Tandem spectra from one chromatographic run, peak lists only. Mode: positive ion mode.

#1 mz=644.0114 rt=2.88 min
125.075 | 0.048
151.987 | 0.050
251.096 | 0.064
257.052 | 0.058
263.143 | 0.048
271.016 | 0.048
299.100 | 0.054
309.088 | 0.048
311.928 | 0.056
330.019 | 0.050
332.099 | 0.074
366.153 | 0.052
408.852 | 0.050
433.134 | 0.072
439.996 | 0.056
463.349 | 0.048
519.059 | 0.048
521.467 | 0.066
562.991 | 0.066
568.984 | 0.052
570.820 | 0.058
571.895 | 0.048
593.263 | 0.048
596.561 | 0.050
602.034 | 0.078
619.278 | 0.072
641.023 | 0.110
644.011 | 1.000

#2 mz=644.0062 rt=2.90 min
91.040 | 0.102
159.110 | 0.049
204.084 | 0.041
211.062 | 0.044
278.046 | 0.037
280.029 | 0.041
291.041 | 0.037
330.895 | 0.037
363.058 | 0.050
396.092 | 0.043
411.362 | 0.038
417.813 | 0.041
462.820 | 0.043
483.990 | 0.050
490.420 | 0.055
520.948 | 0.037
562.553 | 0.047
565.023 | 0.062
568.196 | 0.047
569.724 | 0.043
575.043 | 0.063
591.557 | 0.041
601.147 | 0.040
617.316 | 0.046
623.029 | 0.052
641.000 | 0.155
641.503 | 0.063
644.012 | 1.000

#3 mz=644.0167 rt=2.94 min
138.054 | 0.645
140.068 | 0.822
200.086 | 0.600
253.081 | 0.645
323.371 | 0.778
331.945 | 0.667
370.129 | 0.578
381.930 | 0.578
391.085 | 0.955
399.921 | 0.578
406.078 | 0.756
417.043 | 0.667
418.168 | 0.645
436.954 | 0.556
447.099 | 0.733
450.443 | 0.556
457.002 | 0.667
491.193 | 0.622
500.545 | 0.600
530.018 | 0.667
552.676 | 0.622
553.050 | 1.000
567.021 | 0.556
567.102 | 0.667
574.883 | 0.689
604.035 | 0.955
638.998 | 0.667
640.993 | 0.622

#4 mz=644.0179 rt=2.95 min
189.026 | 0.080
268.199 | 0.089
352.875 | 0.064
359.252 | 0.069
361.927 | 0.072
369.435 | 0.091
379.938 | 0.089
384.889 | 0.072
433.238 | 0.083
446.025 | 0.080
448.968 | 0.089
450.921 | 0.075
512.205 | 0.066
518.542 | 0.066
521.251 | 0.069
537.918 | 0.086
538.105 | 0.066
547.140 | 0.078
551.457 | 0.100
588.811 | 0.075
592.785 | 0.069
600.369 | 0.069
602.000 | 0.075
607.464 | 0.072
625.730 | 0.069
641.010 | 0.097
641.495 | 0.163
644.010 | 1.000

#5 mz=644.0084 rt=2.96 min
216.007 | 0.057
255.924 | 0.059
271.947 | 0.057
292.932 | 0.057
417.024 | 0.078
426.824 | 0.076
426.878 | 0.059
434.056 | 0.057
438.986 | 0.055
443.080 | 0.070
490.593 | 0.085
498.112 | 0.059
504.055 | 0.068
523.414 | 0.068
523.981 | 0.087
527.989 | 0.057
530.216 | 0.057
534.033 | 0.070
547.250 | 0.059
563.203 | 0.064
582.015 | 0.057
601.932 | 0.064
602.017 | 0.127
620.903 | 0.059
640.995 | 0.172
641.041 | 0.059
641.514 | 0.153
644.012 | 1.000

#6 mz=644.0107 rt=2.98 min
135.007 | 0.052
148.111 | 0.046
235.135 | 0.049
268.951 | 0.055
303.920 | 0.047
311.045 | 0.055
335.963 | 0.057
350.031 | 0.049
366.165 | 0.057
382.468 | 0.046
391.120 | 0.047
460.240 | 0.050
462.123 | 0.063
472.984 | 0.047
477.874 | 0.052
500.081 | 0.055
508.792 | 0.055
534.180 | 0.052
551.326 | 0.054
600.916 | 0.062
602.018 | 0.050
603.005 | 0.054
623.951 | 0.057
629.550 | 0.055
638.997 | 0.047
640.902 | 0.059
641.021 | 0.104
644.010 | 1.000

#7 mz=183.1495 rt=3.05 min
81.069 | 0.068
82.027 | 0.112
113.951 | 0.065
113.968 | 0.096
115.981 | 0.115
120.044 | 0.087
135.004 | 0.050
141.957 | 0.149
156.137 | 1.000
159.969 | 0.177
160.963 | 0.062
161.105 | 0.106
161.971 | 0.062
169.063 | 0.071
172.031 | 0.099
177.967 | 0.059
183.147 | 0.503

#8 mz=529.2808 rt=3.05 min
101.023 | 0.114
147.044 | 0.205
158.058 | 0.094
190.855 | 0.101
199.145 | 0.091
204.106 | 0.319
205.104 | 0.101
210.984 | 0.131
214.156 | 0.097
230.044 | 0.201
262.718 | 0.114
266.730 | 0.101
269.103 | 0.107
275.158 | 0.134
317.225 | 0.101
323.102 | 0.255
362.970 | 0.107
421.214 | 0.164
422.215 | 0.094
438.207 | 0.101
439.075 | 0.097
446.400 | 0.097
469.038 | 0.128
472.126 | 0.097
478.247 | 0.114
483.034 | 0.097
493.348 | 0.091
529.283 | 1.000

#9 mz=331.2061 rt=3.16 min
85.104 | 0.115
149.059 | 0.099
150.065 | 0.062
150.112 | 0.059
158.021 | 0.118
163.079 | 0.056
194.953 | 0.065
196.109 | 0.068
198.135 | 0.096
212.128 | 0.056
228.943 | 0.056
232.012 | 0.090
238.914 | 0.106
241.052 | 0.081
255.074 | 0.062
257.149 | 0.078
268.117 | 0.059
268.876 | 0.059
283.039 | 0.065
287.082 | 0.102
304.996 | 0.062
313.158 | 0.099
315.145 | 0.065
319.006 | 0.075
320.654 | 0.068
328.984 | 0.130
329.189 | 0.099
331.209 | 1.000

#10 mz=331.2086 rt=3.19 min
84.965 | 0.118
85.027 | 0.063
99.119 | 0.110
111.055 | 0.083
128.065 | 0.080
144.058 | 0.077
147.045 | 0.074
149.057 | 0.391
153.055 | 0.055
171.015 | 0.094
177.070 | 0.083
197.132 | 0.058
213.101 | 0.063
213.159 | 0.074
234.935 | 0.058
255.106 | 0.055
263.078 | 0.055
270.164 | 0.146
298.017 | 0.083
299.057 | 0.055
301.182 | 0.055
310.210 | 0.074
310.969 | 0.113
311.169 | 0.083
314.127 | 0.069
329.154 | 0.072
329.196 | 0.121
331.210 | 1.000

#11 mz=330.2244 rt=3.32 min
85.021 | 0.107
109.099 | 0.107
120.083 | 0.130
128.117 | 0.074
144.104 | 0.141
149.058 | 0.061
172.944 | 0.116
194.120 | 0.074
199.089 | 0.077
203.082 | 0.088
205.054 | 0.069
206.016 | 0.061
207.135 | 0.066
208.959 | 0.094
211.138 | 0.069
222.928 | 0.069
246.095 | 0.102
248.938 | 0.074
255.100 | 0.072
260.045 | 0.080
264.093 | 0.074
280.137 | 0.141
283.109 | 0.074
300.943 | 0.069
301.124 | 0.182
305.135 | 0.074
309.058 | 0.069
330.227 | 1.000

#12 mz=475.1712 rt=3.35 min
136.068 | 0.083
142.928 | 0.083
148.075 | 0.120
170.970 | 0.089
197.097 | 0.089
198.124 | 0.099
207.017 | 0.080
212.123 | 0.083
215.138 | 0.080
225.103 | 0.117
234.921 | 0.080
239.118 | 0.080
254.140 | 0.077
257.133 | 0.123
271.142 | 0.130
280.006 | 0.111
282.114 | 0.120
299.139 | 1.000
300.138 | 0.250
315.133 | 0.077
337.212 | 0.089
339.238 | 0.086
427.660 | 0.089
429.165 | 0.080
446.841 | 0.089
449.037 | 0.117
472.864 | 0.136
475.170 | 0.617

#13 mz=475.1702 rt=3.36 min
181.088 | 0.036
186.080 | 0.022
188.044 | 0.021
196.099 | 0.020
197.106 | 0.039
211.089 | 0.026
211.124 | 0.041
212.128 | 0.066
225.103 | 0.031
226.166 | 0.028
239.115 | 0.039
271.143 | 0.093
272.135 | 0.026
283.105 | 0.022
299.138 | 1.000
300.139 | 0.192
315.950 | 0.020
347.121 | 0.022
361.091 | 0.021
379.074 | 0.021
410.003 | 0.033
426.010 | 0.033
453.247 | 0.021
475.173 | 0.561

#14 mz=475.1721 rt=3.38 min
117.059 | 0.032
128.067 | 0.025
158.096 | 0.031
177.039 | 0.026
184.084 | 0.033
195.108 | 0.029
211.121 | 0.044
212.135 | 0.081
225.106 | 0.039
271.143 | 0.060
272.145 | 0.029
283.110 | 0.042
284.114 | 0.039
287.109 | 0.026
296.047 | 0.034
299.140 | 1.000
299.193 | 0.025
300.141 | 0.175
324.971 | 0.026
355.217 | 0.024
391.984 | 0.024
408.208 | 0.032
430.881 | 0.030
446.085 | 0.032
457.203 | 0.029
469.416 | 0.025
472.987 | 0.031
475.168 | 0.468

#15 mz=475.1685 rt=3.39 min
117.998 | 0.051
129.065 | 0.033
159.116 | 0.041
186.087 | 0.034
190.959 | 0.036
195.104 | 0.036
197.103 | 0.056
198.037 | 0.041
212.126 | 0.103
253.998 | 0.037
271.137 | 0.038
284.111 | 0.073
299.138 | 1.000
300.146 | 0.232
304.678 | 0.036
335.300 | 0.034
346.067 | 0.056
356.665 | 0.042
371.154 | 0.041
372.828 | 0.034
381.989 | 0.042
382.159 | 0.064
435.083 | 0.036
450.715 | 0.040
451.872 | 0.034
463.128 | 0.037
465.730 | 0.045
475.175 | 0.441

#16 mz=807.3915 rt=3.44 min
126.055 | 0.139
138.056 | 0.430
168.065 | 0.339
175.150 | 0.091
186.073 | 0.077
198.120 | 0.069
198.149 | 0.269
204.086 | 0.210
223.169 | 0.069
232.094 | 0.065
283.053 | 0.081
312.199 | 0.065
329.142 | 0.077
366.048 | 0.069
366.141 | 1.000
367.141 | 0.158
440.164 | 0.065
442.093 | 0.059
460.863 | 0.065
513.786 | 0.067
528.177 | 0.071
545.281 | 0.133
546.291 | 0.081
576.455 | 0.067
622.032 | 0.077
681.749 | 0.059
713.309 | 0.061
734.624 | 0.065

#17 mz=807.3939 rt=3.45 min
126.052 | 0.079
138.055 | 0.352
144.066 | 0.137
155.121 | 0.051
168.063 | 0.194
181.096 | 0.084
186.076 | 0.067
198.149 | 0.372
204.086 | 0.432
205.085 | 0.106
299.147 | 0.053
339.223 | 0.065
340.231 | 0.095
357.942 | 0.050
366.138 | 1.000
367.143 | 0.100
397.475 | 0.051
405.067 | 0.050
513.099 | 0.065
528.188 | 0.078
543.810 | 0.062
545.293 | 0.194
546.299 | 0.062
644.027 | 0.068
646.342 | 0.135
647.577 | 0.064
676.234 | 0.065
726.861 | 0.059

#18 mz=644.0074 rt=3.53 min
200.138 | 0.097
212.120 | 0.091
260.949 | 0.084
266.062 | 0.110
299.144 | 0.107
326.298 | 0.104
341.888 | 0.084
343.100 | 0.140
353.056 | 0.110
357.010 | 0.149
376.074 | 0.101
406.110 | 0.117
412.099 | 0.133
444.893 | 0.094
464.217 | 0.114
465.204 | 0.088
483.972 | 0.101
486.506 | 0.084
499.012 | 0.104
502.026 | 0.094
509.106 | 0.097
521.745 | 0.101
545.518 | 0.127
550.711 | 0.094
568.644 | 0.107
641.000 | 0.130
642.347 | 0.114
644.008 | 1.000

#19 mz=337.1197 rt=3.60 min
100.990 | 0.513
129.080 | 0.564
149.075 | 0.487
174.014 | 0.564
203.060 | 0.974
210.082 | 0.769
223.004 | 0.513
232.089 | 0.666
242.958 | 0.462
247.107 | 0.564
250.899 | 0.666
258.085 | 0.564
264.967 | 0.410
266.152 | 0.718
273.002 | 0.436
274.981 | 0.462
278.137 | 0.513
279.104 | 0.487
284.897 | 0.615
289.946 | 0.590
292.051 | 0.846
293.173 | 0.538
295.948 | 0.487
303.105 | 1.000
307.095 | 0.513
323.155 | 0.410
331.222 | 0.795
335.179 | 0.513

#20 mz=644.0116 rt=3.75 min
217.150 | 0.056
242.953 | 0.044
260.984 | 0.048
261.186 | 0.049
297.096 | 0.068
362.063 | 0.055
389.201 | 0.044
409.492 | 0.060
478.033 | 0.058
491.064 | 0.078
496.211 | 0.051
497.590 | 0.046
502.230 | 0.123
520.230 | 0.055
525.138 | 0.085
526.891 | 0.084
534.625 | 0.046
534.984 | 0.058
535.252 | 0.063
554.438 | 0.055
579.694 | 0.053
587.094 | 0.051
600.954 | 0.053
602.026 | 0.056
605.346 | 0.051
635.814 | 0.055
640.995 | 0.116
644.011 | 1.000

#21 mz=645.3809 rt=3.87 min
97.028 | 0.646
116.101 | 0.667
147.122 | 0.562
165.098 | 0.562
195.092 | 0.542
216.057 | 0.625
227.189 | 0.542
264.139 | 0.646
308.059 | 0.542
311.106 | 1.000
363.173 | 0.562
374.747 | 0.646
379.311 | 0.812
415.324 | 0.812
442.093 | 0.750
446.914 | 0.729
455.085 | 0.562
468.264 | 0.688
469.347 | 0.562
529.222 | 0.646
544.825 | 0.542
552.091 | 0.896
554.510 | 0.604
560.660 | 0.542
575.053 | 0.688
587.259 | 0.708
590.913 | 0.667
607.820 | 0.604

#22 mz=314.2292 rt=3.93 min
85.030 | 0.105
95.081 | 0.118
105.033 | 0.306
119.064 | 0.072
133.100 | 0.075
144.099 | 0.087
148.024 | 0.064
149.060 | 1.000
150.064 | 0.116
164.863 | 0.062
182.095 | 0.090
182.971 | 0.067
209.049 | 0.064
217.133 | 0.095
226.119 | 0.075
227.117 | 0.159
238.006 | 0.080
241.127 | 0.077
253.143 | 0.098
255.109 | 0.082
270.133 | 0.082
274.162 | 0.072
276.914 | 0.082
287.148 | 0.190
294.154 | 0.077
297.128 | 0.116
299.128 | 0.067
314.232 | 0.573

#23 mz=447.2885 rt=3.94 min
159.114 | 0.095
167.085 | 0.182
201.894 | 0.079
208.099 | 0.071
267.156 | 0.066
272.114 | 0.092
287.141 | 0.103
292.959 | 0.063
293.128 | 0.066
318.043 | 0.063
319.174 | 0.068
321.959 | 0.061
328.148 | 0.061
346.937 | 0.066
355.210 | 0.084
359.200 | 0.140
360.119 | 0.068
376.096 | 0.061
380.081 | 0.063
381.111 | 0.066
396.469 | 0.082
398.415 | 0.084
401.146 | 0.068
428.237 | 0.076
445.022 | 0.068
445.218 | 0.066
445.276 | 0.095
447.294 | 1.000

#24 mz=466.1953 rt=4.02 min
124.013 | 0.094
147.071 | 0.091
161.125 | 0.110
185.131 | 0.104
203.046 | 0.136
227.107 | 0.104
228.109 | 0.123
235.069 | 0.094
239.024 | 0.094
253.097 | 0.096
253.193 | 0.086
255.212 | 0.086
285.137 | 0.086
318.122 | 0.091
321.117 | 0.096
331.132 | 0.088
332.144 | 0.094
368.965 | 0.104
379.298 | 0.088
388.149 | 0.110
397.311 | 0.110
406.176 | 0.267
414.312 | 0.088
415.331 | 0.123
448.049 | 0.091
451.171 | 0.123
461.198 | 0.091
466.202 | 1.000

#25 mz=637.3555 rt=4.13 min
129.101 | 0.085
167.110 | 0.095
198.146 | 0.095
204.087 | 0.297
214.952 | 0.170
225.096 | 0.095
257.108 | 0.085
299.137 | 0.205
307.966 | 0.114
311.197 | 0.114
330.208 | 0.095
338.907 | 0.107
345.680 | 0.139
350.985 | 0.136
353.068 | 0.107
363.124 | 0.098
449.474 | 0.091
458.741 | 0.110
461.329 | 0.338
462.313 | 0.148
479.350 | 0.091
509.744 | 0.098
518.253 | 0.114
542.479 | 0.098
593.263 | 0.136
594.028 | 0.101
628.310 | 0.104
637.358 | 1.000

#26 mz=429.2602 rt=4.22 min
86.096 | 0.022
144.104 | 0.028
159.104 | 0.030
165.068 | 0.029
171.111 | 0.023
269.106 | 0.023
285.063 | 0.023
322.696 | 0.038
339.372 | 0.028
340.158 | 0.023
353.328 | 0.030
354.262 | 0.028
371.252 | 0.050
372.260 | 0.036
373.264 | 0.024
374.278 | 0.038
376.099 | 0.026
385.223 | 0.028
385.938 | 0.028
388.135 | 0.031
406.192 | 0.039
407.130 | 0.027
408.105 | 0.026
417.237 | 0.023
426.752 | 0.125
427.217 | 0.038
427.263 | 0.033
429.260 | 1.000

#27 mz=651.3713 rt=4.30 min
176.944 | 0.091
197.013 | 0.101
255.000 | 0.108
286.163 | 0.091
324.891 | 0.115
331.169 | 0.098
337.115 | 0.084
338.096 | 0.149
353.312 | 0.101
375.109 | 0.095
416.030 | 0.101
429.210 | 0.091
471.191 | 0.088
475.274 | 0.115
475.337 | 0.797
476.345 | 0.206
493.069 | 0.091
502.683 | 0.084
507.771 | 0.095
537.292 | 0.095
538.232 | 0.112
542.891 | 0.128
546.999 | 0.091
573.343 | 0.088
582.585 | 0.101
584.511 | 0.108
605.609 | 0.091
651.365 | 1.000

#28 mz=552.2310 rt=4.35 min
117.996 | 0.066
163.144 | 0.110
181.055 | 0.112
181.101 | 0.066
213.101 | 0.073
216.153 | 0.073
255.916 | 0.086
269.106 | 0.075
271.069 | 0.068
299.134 | 0.070
308.000 | 0.081
318.905 | 0.070
335.040 | 0.075
348.181 | 0.083
395.226 | 0.272
413.238 | 0.552
413.461 | 0.066
414.238 | 0.215
431.243 | 0.422
449.262 | 0.077
465.269 | 0.077
493.191 | 0.156
494.187 | 0.242
511.205 | 0.723
513.208 | 0.066
520.257 | 0.077
529.212 | 1.000
530.218 | 0.266

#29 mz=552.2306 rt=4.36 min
199.150 | 0.069
215.180 | 0.046
233.087 | 0.048
272.991 | 0.051
283.115 | 0.042
331.164 | 0.056
357.277 | 0.063
357.671 | 0.044
392.853 | 0.044
395.226 | 0.109
396.227 | 0.076
406.110 | 0.045
413.235 | 0.482
414.243 | 0.102
431.245 | 0.303
431.715 | 0.055
432.248 | 0.061
450.168 | 0.043
493.197 | 0.193
511.202 | 0.371
512.205 | 0.128
512.285 | 0.043
513.203 | 0.064
529.209 | 1.000
529.275 | 0.044
530.215 | 0.392
531.208 | 0.096
547.213 | 0.095

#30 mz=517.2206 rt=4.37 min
131.070 | 0.091
142.938 | 1.000
144.102 | 0.134
144.933 | 0.078
161.133 | 0.127
162.110 | 0.248
175.148 | 0.078
176.036 | 0.121
179.110 | 0.085
182.080 | 0.085
198.110 | 0.134
204.148 | 0.085
211.144 | 0.078
213.967 | 0.111
224.967 | 0.094
227.121 | 0.101
237.185 | 0.111
264.086 | 0.101
299.105 | 0.094
299.139 | 0.303
303.131 | 0.124
330.229 | 0.091
417.163 | 0.088
452.084 | 0.085
468.537 | 0.130
498.191 | 0.101
514.803 | 0.088
517.218 | 0.661

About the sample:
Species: Homo sapiens
Acquired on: impact
Study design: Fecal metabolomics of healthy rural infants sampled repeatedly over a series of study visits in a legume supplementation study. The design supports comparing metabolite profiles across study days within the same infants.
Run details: material: feces; method: C18 reverse phase, ESI positive, Maxis Impact HD; time: day 2; extract: ethanol-water (9:1); clinical group: healthy
Title: Malawi Legume Study
